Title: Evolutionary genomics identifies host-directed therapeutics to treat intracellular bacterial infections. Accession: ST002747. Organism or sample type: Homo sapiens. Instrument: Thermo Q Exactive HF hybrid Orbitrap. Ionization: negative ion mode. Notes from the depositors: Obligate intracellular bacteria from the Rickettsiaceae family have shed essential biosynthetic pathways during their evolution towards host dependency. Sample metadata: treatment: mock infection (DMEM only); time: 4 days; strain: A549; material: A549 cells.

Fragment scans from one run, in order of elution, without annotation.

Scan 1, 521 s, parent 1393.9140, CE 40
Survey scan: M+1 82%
1393.915 999
1253.878 12
829.442 57
801.405 56
668.059 13
389.210 36
310.971 19
301.802 19
281.249 184
254.944 51
253.248 19
253.217 794
253.186 22
214.951 22
154.892 21
154.878 28
152.995 250
134.985 17
124.161 10
121.096 11

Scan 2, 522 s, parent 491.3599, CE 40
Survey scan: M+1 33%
301.793 999
238.193 236
79.061 251
74.905 212
51.054 214

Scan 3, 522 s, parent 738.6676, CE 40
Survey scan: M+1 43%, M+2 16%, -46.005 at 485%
678.640 539
376.034 72
193.236 75
177.894 71
129.127 73
89.023 244
88.003 192
61.987 999

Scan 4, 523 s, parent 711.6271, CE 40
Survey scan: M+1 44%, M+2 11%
301.775 14
61.987 999

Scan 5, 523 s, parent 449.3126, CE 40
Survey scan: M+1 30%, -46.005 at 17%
379.690 639
317.932 692
301.790 999
129.167 629
110.958 591
98.964 618
59.988 542

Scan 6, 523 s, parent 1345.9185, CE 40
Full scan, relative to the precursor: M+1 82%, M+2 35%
1345.918 817
807.459 17
779.429 13
753.416 26
727.497 20
673.447 18
671.466 197
645.450 113
643.436 106
617.527 14
617.419 211
435.253 10
417.240 47
407.222 50
389.210 163
381.203 23
363.195 78
301.805 19
281.249 345
255.232 22
253.280 10
253.217 999
227.201 509
199.169 14
152.995 601
134.984 16
96.968 64

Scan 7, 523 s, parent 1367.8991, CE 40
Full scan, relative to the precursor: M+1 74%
1367.899 999
1352.941 20
829.442 25
775.401 22
405.794 18
400.859 18
301.808 37
301.769 34
281.348 20
281.249 145
254.944 44
253.217 443
227.202 166
152.995 209
151.999 22
151.988 26
134.984 24

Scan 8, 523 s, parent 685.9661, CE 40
606.482 53
559.380 42
450.684 59
389.210 102
301.809 63
282.251 100
281.249 365
254.221 171
253.244 81
253.217 999
152.994 212
147.873 54
119.086 43
96.968 47
78.958 122

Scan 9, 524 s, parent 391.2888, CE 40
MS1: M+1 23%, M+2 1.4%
351.404 11
331.269 15
315.144 11
301.812 29
301.771 17
181.159 10
59.013 999
50.903 10

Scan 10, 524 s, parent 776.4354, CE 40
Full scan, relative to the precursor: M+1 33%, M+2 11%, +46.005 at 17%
776.430 339
451.452 999
377.423 47
301.786 76
246.808 44

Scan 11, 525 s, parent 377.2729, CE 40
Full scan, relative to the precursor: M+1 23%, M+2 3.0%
301.794 999
222.764 110
167.860 101
118.039 113
50.078 100

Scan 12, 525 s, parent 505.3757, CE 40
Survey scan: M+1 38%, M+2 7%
445.354 74
420.864 18
414.499 22
359.418 20
301.818 44
301.777 71
289.232 18
246.043 21
59.013 999

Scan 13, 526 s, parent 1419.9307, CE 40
1419.932 999
1256.841 22
923.870 26
829.447 30
827.438 31
310.969 24
301.776 65
281.248 189
279.233 287
254.945 47
253.217 579
187.784 22
152.995 271
149.054 21
134.984 21
123.130 24

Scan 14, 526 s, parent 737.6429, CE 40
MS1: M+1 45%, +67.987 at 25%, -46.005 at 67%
633.031 42
548.864 39
301.785 50
161.829 40
61.987 999
56.047 35

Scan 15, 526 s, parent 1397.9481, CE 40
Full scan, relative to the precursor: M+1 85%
1397.948 999
833.478 17
807.463 25
805.445 30
779.431 16
753.508 16
727.496 17
725.478 22
699.466 15
697.482 152
671.466 276
669.452 270
643.435 172
433.236 28
417.241 54
415.226 108
407.220 57
389.268 10
389.210 210
301.776 27
281.249 282
279.233 419
254.221 15
253.282 11
253.217 954
152.995 563
134.984 13
96.969 57

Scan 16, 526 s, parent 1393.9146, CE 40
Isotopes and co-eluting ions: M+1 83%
1393.914 999
829.445 46
801.413 45
565.197 10
547.186 10
389.211 25
310.971 25
301.779 13
281.248 228
279.233 26
254.944 50
253.217 910
227.201 24
214.950 19
154.892 18
154.876 34
152.995 259
150.980 9
134.984 20

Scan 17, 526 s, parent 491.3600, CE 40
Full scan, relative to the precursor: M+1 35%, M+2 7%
339.406 203
301.791 999
207.571 231
188.752 228
73.280 197
70.415 234
54.251 205
50.473 214

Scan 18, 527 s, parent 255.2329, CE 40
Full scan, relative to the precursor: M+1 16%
255.233 999
74.481 12

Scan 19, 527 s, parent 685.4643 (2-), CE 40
685.458 36
567.357 24
553.348 27
463.292 24
417.242 33
390.212 23
389.209 170
301.813 105
301.768 74
282.256 24
281.249 444
279.233 45
254.221 75
253.217 999
253.195 16
253.186 26
227.202 45
225.651 21
211.953 21
152.995 147
141.256 18
137.289 19

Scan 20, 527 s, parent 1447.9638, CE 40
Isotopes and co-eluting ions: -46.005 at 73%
1447.963 999
721.487 87
719.468 132
697.482 121
693.448 149
671.468 131
669.455 86
417.787 53
415.227 110
389.211 137
303.234 111
281.248 373
279.234 543
253.218 661
152.995 714
126.846 51

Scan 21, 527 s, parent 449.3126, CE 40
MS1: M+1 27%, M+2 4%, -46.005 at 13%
413.449 233
309.253 205
301.796 999
272.184 211
114.974 204
61.022 211

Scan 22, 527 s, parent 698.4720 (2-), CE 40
1203.716 51
698.476 56
415.227 63
389.211 154
301.809 91
301.770 106
281.248 510
279.233 449
261.846 44
254.219 53
253.218 999
253.190 84
152.996 211

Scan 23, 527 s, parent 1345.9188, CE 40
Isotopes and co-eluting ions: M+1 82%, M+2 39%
1345.919 999
1280.658 36
1177.670 38
1091.253 30
671.463 235
645.453 181
643.437 125
617.420 280
407.225 50
389.211 149
366.030 37
363.196 90
301.814 63
301.772 96
281.249 303
255.235 53
253.217 867
227.201 470
173.110 29
152.995 626
134.985 44
96.969 50

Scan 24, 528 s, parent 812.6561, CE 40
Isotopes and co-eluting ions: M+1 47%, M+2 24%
812.654 496
497.240 137
456.427 134
432.125 146
403.227 130
393.375 904
365.343 999
301.810 138
301.777 240
225.931 129
164.037 121
116.944 127
91.094 115
78.958 278

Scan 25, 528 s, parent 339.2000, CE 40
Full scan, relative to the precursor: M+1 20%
339.200 999
301.794 90
270.165 43
183.011 407
83.075 45
80.095 42

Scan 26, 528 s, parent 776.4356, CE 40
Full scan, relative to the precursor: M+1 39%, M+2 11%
776.435 435
451.452 999
301.799 33
61.987 13
61.078 12

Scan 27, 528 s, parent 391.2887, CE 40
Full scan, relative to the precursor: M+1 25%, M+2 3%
331.269 15
301.787 17
205.839 11
163.023 11
59.013 999

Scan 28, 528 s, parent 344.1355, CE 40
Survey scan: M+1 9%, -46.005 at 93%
301.806 999
301.764 525
117.693 250
66.660 223

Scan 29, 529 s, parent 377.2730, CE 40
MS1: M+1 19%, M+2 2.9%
342.775 421
301.807 999
137.172 495
132.870 413

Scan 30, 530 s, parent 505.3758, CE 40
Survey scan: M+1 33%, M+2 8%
463.725 23
445.356 63
435.652 21
301.786 29
59.013 999
